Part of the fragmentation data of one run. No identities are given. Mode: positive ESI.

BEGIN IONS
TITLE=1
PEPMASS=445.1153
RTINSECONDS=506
359.019 999
225.027 843
149.022 622
167.035 581
360.017 406
73.015 357
342.989 337
147.044 307
341.005 284
361.016 186
184.870 180
324.977 160
226.023 150
91.028 142
207.016 137
343.990 119
75.013 116
284.998 115
150.026 113
223.048 105
80.918 94
342.009 86
151.020 81
242.840 77
266.986 77
162.883 72
185.872 69
429.094 68
282.038 67
443.297 67
299.047 65
148.045 63
74.016 62
286.000 54
326.971 54
168.036 53
END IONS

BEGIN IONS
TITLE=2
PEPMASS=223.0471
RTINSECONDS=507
208.994 999
207.015 509
190.981 466
208.013 184
132.990 132
196.955 111
137.940 101
189.010 97
169.017 87
155.952 75
END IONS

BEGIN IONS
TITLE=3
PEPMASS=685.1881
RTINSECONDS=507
355.062 999
359.021 769
223.048 432
284.997 359
299.051 327
429.087 311
360.020 290
356.062 280
371.091 251
149.023 218
357.058 218
341.010 209
225.026 175
430.084 161
167.035 150
266.987 125
286.995 118
342.007 117
73.015 115
300.051 114
445.114 114
361.019 111
372.094 102
226.027 94
281.039 92
147.044 86
431.085 83
343.006 72
285.998 70
224.050 65
239.080 62
373.091 61
300.279 59
284.803 57
297.070 56
362.019 54
END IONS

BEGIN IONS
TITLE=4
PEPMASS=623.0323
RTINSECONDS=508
623.031 999
540.003 833
477.985 348
558.016 266
475.990 180
393.964 178
455.983 156
415.967 122
331.943 111
413.971 109
541.007 107
351.949 79
457.980 50
287.936 43
289.930 43
333.940 42
248.964 38
353.947 36
395.958 36
291.926 35
290.916 34
END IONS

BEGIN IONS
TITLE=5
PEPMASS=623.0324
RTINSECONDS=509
623.031 999
540.004 971
477.984 344
558.014 301
393.963 220
475.988 211
455.983 173
331.943 125
413.972 117
415.966 107
541.007 100
351.951 88
289.930 67
457.977 59
395.958 47
478.986 44
329.946 44
559.017 42
353.946 42
290.914 41
291.928 40
125.966 37
END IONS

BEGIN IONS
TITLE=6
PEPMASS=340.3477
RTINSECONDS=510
256.249 999
298.299 779
340.348 540
257.253 186
299.301 144
238.236 50
102.063 32
END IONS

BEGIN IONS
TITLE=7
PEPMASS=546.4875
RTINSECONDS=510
282.268 999
546.495 935
300.278 891
184.871 810
280.250 776
298.263 690
292.255 364
301.287 304
95.057 256
320.855 235
285.806 223
216.907 206
238.040 206
219.199 196
284.803 196
264.259 187
352.790 185
303.816 177
346.779 177
290.237 175
299.263 161
529.485 158
END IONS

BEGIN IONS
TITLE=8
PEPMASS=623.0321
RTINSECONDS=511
623.032 999
540.003 791
477.985 311
558.015 273
393.964 194
475.990 165
455.982 157
415.965 104
413.969 103
331.943 95
541.007 88
351.951 72
289.931 53
457.978 52
287.935 45
353.948 42
395.959 38
478.986 38
290.917 37
269.923 36
125.966 35
END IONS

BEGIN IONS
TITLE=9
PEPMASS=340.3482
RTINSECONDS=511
256.250 999
298.300 990
340.346 494
257.253 170
299.302 129
296.321 75
238.238 65
184.869 60
88.047 47
100.048 42
338.344 41
159.055 38
95.057 37
149.112 34
239.241 31
300.304 30
END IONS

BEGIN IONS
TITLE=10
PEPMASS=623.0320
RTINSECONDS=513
623.031 999
540.004 882
477.985 335
558.016 274
393.965 208
475.990 195
455.985 177
413.970 140
541.007 113
331.944 102
415.966 101
351.950 60
289.932 48
290.916 44
457.977 41
353.946 39
311.937 37
END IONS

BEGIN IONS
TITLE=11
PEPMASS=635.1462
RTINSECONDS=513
635.146 999
633.150 103
284.803 34
357.059 26
184.870 23
225.025 21
301.050 18
633.456 18
355.063 14
285.999 12
226.029 10
373.098 10
223.046 10
346.780 10
356.061 10
224.048 9
226.931 8
281.038 8
232.964 8
300.054 8
162.886 8
165.071 8
297.074 8
286.993 8
285.806 6
END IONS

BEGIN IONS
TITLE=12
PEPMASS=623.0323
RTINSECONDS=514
623.032 999
540.004 848
477.985 317
558.016 278
393.963 210
475.989 188
455.983 182
415.967 116
413.971 109
541.006 106
331.943 91
351.950 68
457.978 51
395.961 49
289.930 46
478.980 37
353.947 36
END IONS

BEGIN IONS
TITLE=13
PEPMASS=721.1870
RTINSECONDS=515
721.188 999
184.867 34
352.792 20
284.798 18
356.060 17
357.063 16
371.073 16
223.049 13
286.999 13
420.787 11
226.932 11
718.332 9
446.712 9
282.806 8
190.882 7
355.066 7
350.791 7
361.018 7
105.043 7
346.787 7
284.995 7
462.135 7
END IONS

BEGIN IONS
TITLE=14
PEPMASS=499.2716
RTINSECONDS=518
499.270 999
184.871 187
284.805 85
162.885 68
280.251 60
226.932 47
242.233 37
158.943 36
252.859 36
346.776 30
300.278 29
282.812 27
82.912 23
132.961 23
END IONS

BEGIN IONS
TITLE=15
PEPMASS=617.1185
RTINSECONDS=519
617.118 999
540.004 219
477.986 69
558.016 67
357.059 59
393.965 56
455.982 47
301.049 46
223.047 45
299.052 45
415.967 40
475.987 33
300.048 31
225.030 29
355.059 29
331.945 24
224.048 22
503.242 21
351.950 19
269.925 18
281.041 18
289.930 17
457.981 17
413.964 17
356.063 16
227.026 13
186.944 12
226.044 12
311.938 12
358.059 12
283.040 12
291.928 11
284.800 11
353.951 11
287.936 11
309.940 10
END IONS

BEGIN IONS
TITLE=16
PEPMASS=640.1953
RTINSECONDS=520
355.062 999
299.049 744
284.802 682
184.868 543
223.047 438
356.061 360
300.049 297
500.480 276
200.933 252
281.042 241
262.236 240
162.883 232
225.033 224
346.780 221
301.046 199
342.765 196
285.803 164
357.060 155
203.017 153
107.941 152
352.792 149
298.074 138
359.017 136
284.996 131
224.048 130
252.860 124
424.735 120
244.830 119
504.259 116
239.081 114
287.992 114
167.033 113
371.095 108
282.049 106
END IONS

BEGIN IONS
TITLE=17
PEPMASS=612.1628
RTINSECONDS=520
299.050 999
355.060 854
223.047 673
225.027 456
281.038 353
300.051 276
356.061 276
284.998 192
224.048 187
297.070 167
301.048 162
357.058 150
226.024 120
207.014 90
282.038 89
266.986 54
283.034 53
227.025 51
371.093 49
373.074 47
227.006 43
149.022 41
184.870 41
239.080 41
73.015 34
285.996 32
167.034 30
284.803 28
298.070 25
359.019 25
302.055 24
268.978 23
344.973 23
221.067 22
200.934 21
END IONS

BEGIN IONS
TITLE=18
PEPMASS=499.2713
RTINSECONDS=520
499.272 999
184.871 749
280.249 220
284.804 220
346.782 172
252.864 155
226.933 134
298.258 117
242.233 116
109.073 107
158.943 104
226.859 99
90.947 96
END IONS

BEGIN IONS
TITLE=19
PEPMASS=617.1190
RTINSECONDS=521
617.118 999
540.002 427
558.018 125
477.983 121
475.990 112
393.961 100
455.980 84
301.049 81
299.050 73
415.965 64
284.802 59
356.061 56
413.970 54
331.944 47
289.931 46
355.058 46
357.060 44
351.957 41
225.044 37
223.047 35
300.050 33
373.960 32
269.925 28
354.928 26
285.001 25
227.028 23
209.013 23
395.956 22
391.965 22
283.034 22
457.971 21
224.045 21
602.023 21
285.996 20
291.925 19
615.578 19
END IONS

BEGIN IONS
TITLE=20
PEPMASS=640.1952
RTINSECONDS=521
284.803 999
355.059 830
162.884 818
184.868 813
299.051 769
301.050 741
200.933 729
281.037 568
637.153 520
225.026 512
356.063 407
285.802 387
216.903 375
284.999 371
107.941 358
499.265 354
424.725 346
138.883 318
500.473 306
262.237 286
310.827 278
224.048 270
303.817 266
END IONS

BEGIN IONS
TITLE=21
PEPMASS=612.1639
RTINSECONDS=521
223.047 999
299.051 723
355.063 443
284.999 328
225.027 306
356.062 262
281.040 247
357.058 188
300.055 151
184.869 149
301.051 148
200.935 111
282.038 107
224.050 100
158.943 99
207.013 98
284.801 97
239.080 91
609.299 87
297.069 83
226.029 77
302.049 76
266.985 74
242.830 73
73.015 68
216.905 68
147.037 63
609.263 63
80.917 62
198.841 59
286.995 58
352.796 56
227.016 55
373.097 53
302.197 51
107.941 49
END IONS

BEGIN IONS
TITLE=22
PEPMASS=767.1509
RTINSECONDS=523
767.145 999
284.800 48
357.063 38
355.064 35
300.047 27
226.935 25
359.019 23
356.067 22
184.870 19
361.022 16
491.051 14
285.802 13
281.037 12
765.588 11
226.028 11
343.005 11
266.980 11
360.027 11
223.051 10
140.045 10
344.777 10
301.051 9
429.080 9
299.052 9
546.688 9
764.604 8
358.059 8
148.042 8
417.030 8
123.018 8
147.042 8
207.006 8
430.085 8
317.132 8
167.034 8
283.036 8
END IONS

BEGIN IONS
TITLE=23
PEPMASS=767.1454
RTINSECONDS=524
767.145 999
355.062 32
226.939 29
184.874 27
284.997 22
359.018 20
357.061 19
300.046 19
356.064 19
360.014 17
431.081 16
158.943 16
149.023 15
107.938 14
299.040 13
223.045 13
707.179 12
373.091 12
225.026 12
285.800 11
283.035 11
151.024 11
342.766 11
430.088 11
765.128 11
341.010 11
403.311 11
284.797 10
348.787 10
765.600 10
281.031 10
286.996 10
361.026 10
150.021 9
506.689 9
358.073 9
END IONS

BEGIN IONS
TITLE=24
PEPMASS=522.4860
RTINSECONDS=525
300.277 999
282.266 765
190.883 351
184.872 326
266.238 287
522.483 249
252.257 212
301.281 163
264.253 142
223.048 127
320.851 114
300.045 111
158.941 107
284.804 105
225.028 103
280.250 99
270.268 98
226.934 94
252.862 93
519.260 93
283.266 75
282.041 68
299.048 68
298.262 67
97.072 66
252.949 65
254.270 64
80.916 60
269.254 59
216.905 58
147.042 57
285.801 56
160.997 54
185.002 54
90.946 53
END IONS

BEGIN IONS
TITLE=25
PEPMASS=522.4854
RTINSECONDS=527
300.277 999
282.266 708
184.869 270
522.488 268
190.885 260
266.231 205
301.279 180
158.943 153
270.264 136
283.269 123
252.862 116
268.250 112
252.250 100
299.050 90
298.261 87
264.253 86
280.251 83
284.800 83
253.262 69
107.941 62
216.901 55
184.965 53
225.029 51
97.071 51
267.235 49
109.074 47
519.356 45
209.139 44
END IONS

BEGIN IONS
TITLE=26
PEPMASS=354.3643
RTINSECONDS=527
312.316 999
354.364 473
313.319 182
270.267 79
294.304 30
266.271 25
314.324 22
END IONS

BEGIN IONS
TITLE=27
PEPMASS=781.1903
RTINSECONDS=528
781.191 999
357.060 42
356.061 41
355.061 40
299.051 30
373.094 24
359.019 20
371.093 19
284.997 17
300.051 16
360.019 15
301.049 15
358.063 14
429.090 14
223.047 11
372.087 11
431.079 9
225.032 9
80.918 8
286.994 8
361.020 8
430.083 8
285.999 8
341.009 7
343.007 7
224.051 7
226.032 7
432.081 7
267.987 7
359.056 7
297.071 6
447.114 6
374.089 6
158.947 6
352.789 6
END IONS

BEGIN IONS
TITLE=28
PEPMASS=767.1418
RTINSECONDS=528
767.140 999
420.982 14
355.061 13
764.605 13
284.802 12
763.600 12
184.870 12
491.052 12
149.022 12
489.054 11
299.050 11
226.933 10
400.980 9
301.044 8
492.059 8
421.997 7
749.128 7
356.061 7
281.040 7
418.992 7
765.639 7
373.101 7
223.048 7
347.961 7
402.978 7
633.159 7
417.026 6
239.076 6
157.054 6
415.030 6
107.941 6
241.078 6
507.086 6
550.995 6
147.044 6
553.006 6
END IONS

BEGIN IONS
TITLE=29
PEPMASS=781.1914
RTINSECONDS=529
781.191 999
357.060 67
355.061 62
356.061 49
299.051 35
223.047 27
359.020 22
361.018 22
371.093 20
301.047 20
431.082 20
373.090 20
300.051 19
358.060 17
284.997 16
372.094 15
360.020 15
281.039 14
430.085 11
429.083 11
341.008 11
225.043 11
224.047 11
286.995 10
283.035 10
343.007 10
285.997 9
149.022 9
359.053 8
167.034 8
447.113 7
266.986 7
342.009 7
432.080 7
282.039 6
297.071 6
END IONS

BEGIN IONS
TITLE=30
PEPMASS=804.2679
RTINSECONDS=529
541.118 999
467.097 640
359.047 541
542.120 438
543.117 329
468.098 273
355.062 219
469.096 194
360.047 147
285.024 145
299.049 119
371.092 117
544.117 94
429.086 86
361.045 84
356.061 83
470.098 78
615.139 70
357.059 69
223.048 60
281.037 52
445.113 51
430.085 50
300.049 43
136.976 42
239.080 40
211.003 37
149.021 37
225.030 37
415.029 36
297.071 35
545.116 35
433.070 34
286.025 34
372.091 33
431.083 33
END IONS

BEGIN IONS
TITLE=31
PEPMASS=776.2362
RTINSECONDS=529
355.061 999
299.050 414
356.061 369
371.093 340
359.020 339
223.047 292
429.083 240
357.059 197
284.997 185
281.038 154
341.008 138
372.094 120
300.050 111
360.020 103
430.084 100
297.071 100
445.115 93
225.028 88
373.086 83
149.022 71
266.985 71
167.034 66
361.017 63
431.081 61
224.048 61
301.048 58
415.030 52
285.998 45
282.039 41
73.015 41
358.060 41
503.103 40
342.009 39
446.115 38
239.079 30
343.004 29
END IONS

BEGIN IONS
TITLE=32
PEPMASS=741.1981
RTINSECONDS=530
299.050 999
359.020 531
281.038 410
149.022 303
415.030 279
239.079 277
300.050 266
167.035 255
355.061 220
341.008 214
225.026 206
360.020 169
344.967 151
221.068 145
147.043 137
301.048 131
416.031 129
429.082 127
282.039 110
284.997 108
361.018 100
417.028 76
356.062 74
342.008 72
326.956 63
73.015 63
503.102 62
240.080 58
283.035 56
430.083 52
207.015 49
345.968 46
343.003 42
226.027 41
357.059 41
266.985 38
END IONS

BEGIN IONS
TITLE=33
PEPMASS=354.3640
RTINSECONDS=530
312.316 999
354.364 390
313.318 215
284.996 69
314.322 29
266.983 26
268.965 26
END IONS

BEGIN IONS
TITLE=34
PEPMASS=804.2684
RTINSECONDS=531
541.119 999
467.097 766
359.047 588
542.120 461
543.118 399
355.061 397
299.050 281
468.099 263
469.096 199
360.049 180
356.062 178
285.025 170
371.093 167
429.082 140
281.037 113
544.119 110
300.051 104
223.047 103
361.042 99
357.060 91
239.080 77
615.143 75
149.022 72
341.009 70
225.027 70
285.000 68
430.084 67
415.031 66
445.116 59
372.094 56
167.035 55
470.098 55
301.050 50
503.101 45
136.977 41
431.082 41
END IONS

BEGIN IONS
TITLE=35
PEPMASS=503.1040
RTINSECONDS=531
299.050 999
281.038 431
167.035 399
149.022 334
344.967 269
300.051 268
501.372 250
147.043 221
326.957 186
283.031 151
301.051 143
282.040 119
415.027 102
73.016 76
239.077 75
265.000 64
328.956 62
359.014 54
416.025 53
360.016 52
345.963 51
150.021 38
284.017 36
225.025 34
221.069 31
341.005 29
148.047 27
151.021 26
165.054 26
169.034 24
346.969 23
168.037 23
302.051 22
342.988 21
222.068 21
END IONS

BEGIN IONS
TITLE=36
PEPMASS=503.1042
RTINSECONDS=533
501.373 999
299.049 330
149.021 187
167.034 118
281.041 107
300.050 93
344.964 86
91.031 44
239.079 44
404.976 40
282.035 39
184.868 38
415.028 37
283.008 35
283.047 35
END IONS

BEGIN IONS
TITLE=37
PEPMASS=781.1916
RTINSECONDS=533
781.191 999
355.061 64
357.059 57
356.062 48
299.051 37
223.047 27
359.021 26
361.017 23
301.048 23
284.997 20
300.050 19
373.090 18
358.060 18
360.021 18
371.093 17
431.080 16
281.039 14
286.995 14
225.030 13
372.094 13
341.008 12
224.049 11
285.996 10
430.083 10
429.083 10
167.034 9
73.015 9
343.005 8
342.009 8
283.036 8
282.040 8
447.112 8
362.020 7
149.023 7
266.985 7
374.090 6
END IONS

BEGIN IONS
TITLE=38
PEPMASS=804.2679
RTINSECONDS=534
541.119 999
359.047 595
467.098 579
542.118 405
543.115 358
468.097 276
469.095 224
355.061 207
360.048 165
285.026 158
299.049 132
429.084 101
356.061 99
223.048 98
544.118 88
361.043 81
371.092 70
211.001 61
545.114 53
357.056 48
281.038 47
149.022 46
284.998 46
136.976 45
470.096 44
503.108 43
167.034 39
372.094 38
225.028 38
300.050 37
301.047 35
341.009 33
615.135 33
415.029 33
282.039 31
286.027 30
END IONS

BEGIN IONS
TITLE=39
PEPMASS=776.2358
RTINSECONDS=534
355.061 999
299.050 448
359.020 384
371.093 333
356.061 325
223.047 289
429.083 235
357.059 211
284.997 209
281.038 151
300.050 135
225.027 121
341.009 121
360.021 115
372.093 105
430.083 104
297.071 86
361.017 84
445.114 78
373.087 74
167.034 72
149.022 67
224.048 66
431.079 63
266.985 50
301.049 49
342.006 46
282.038 42
503.103 42
415.031 41
285.999 41
358.059 40
73.015 36
147.043 35
298.070 33
286.996 33
END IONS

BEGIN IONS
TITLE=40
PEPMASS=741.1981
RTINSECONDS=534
299.049 999
359.019 538
281.038 370
149.022 319
167.035 280
300.051 273
239.079 269
415.029 258
225.026 236
355.061 217
341.008 196
360.020 182
301.049 158
344.967 147
147.043 140
221.068 137
416.032 128
282.038 112
429.081 111
361.018 98
284.996 94
356.062 84
417.028 72
283.034 70
342.008 68
503.105 65
345.969 59
430.084 58
73.015 56
207.015 54
168.035 47
343.004 45
326.956 44
222.068 41
91.028 39
357.060 36
END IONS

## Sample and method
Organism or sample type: Cyanobacteria
Mass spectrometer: maXis
Sample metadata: method: C18 reversed phase, ESI, maXis Q-TOF
Study: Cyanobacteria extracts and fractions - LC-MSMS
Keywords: Cyanobacteria
Accession: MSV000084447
